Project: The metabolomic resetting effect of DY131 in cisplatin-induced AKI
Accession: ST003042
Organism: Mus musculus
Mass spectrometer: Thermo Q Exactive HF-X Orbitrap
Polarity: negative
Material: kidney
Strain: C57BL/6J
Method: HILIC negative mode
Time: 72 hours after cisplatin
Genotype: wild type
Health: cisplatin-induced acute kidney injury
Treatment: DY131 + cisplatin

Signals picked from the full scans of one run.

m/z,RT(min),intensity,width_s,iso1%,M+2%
218.006,9.45,2.7e4,90,-,-
339.200,9.45,1.7e4,25,-,-
170.081,9.47,1.1e4,11,-,-
177.039,9.48,3.3e4,78,-,-
205.034,9.48,3.0e4,58,-,-
173.081,9.48,3.0e4,44,-,-
162.892,9.50,1.1e4,10,-,-
326.187,9.51,1.8e4,38,-,-
282.975,9.51,1.6e4,11,-,-
248.983,9.53,1.8e4,36,-,-
274.989,9.55,2.9e4,64,-,-
203.022,9.55,2.2e4,91,-,-
143.070,9.56,6.1e4,204,-,-
84.950,9.56,5.1e4,38,-,-
146.045,9.56,4.0e4,71,-,-
237.091,9.56,3.8e4,58,-,-
128.900,9.56,2.6e4,36,-,-
372.970,9.56,1.9e4,39,-,-
104.034,9.56,1.3e4,8,-,-
76.969,9.56,1.2e4,20,-,-
149.008,9.56,1.2e4,7,-,-
262.953,9.58,1.1e5,65,-,-
246.950,9.58,3.8e4,53,-,-
134.893,9.59,3.7e4,66,-,-
253.923,9.59,2.6e4,20,-,-
294.993,9.59,2.2e4,53,-,-
283.130,9.59,1.5e4,28,-,-
306.171,9.61,1.7e4,14,-,-
202.025,9.63,1.8e4,9,-,-
249.153,9.63,1.7e4,36,-,-
104.042,9.63,1.5e4,10,-,-
160.039,9.63,1.5e4,17,-,-
116.034,9.64,7.2e4,14,-,-
348.913,9.64,1.9e4,10,-,-
222.967,9.64,1.5e4,12,-,-
117.927,9.66,5.8e4,52,-,-
163.024,9.66,1.9e4,43,-,-
153.029,9.66,1.7e4,7,-,-
308.187,9.66,1.3e4,12,-,-
390.833,9.67,1.8e4,20,-,-
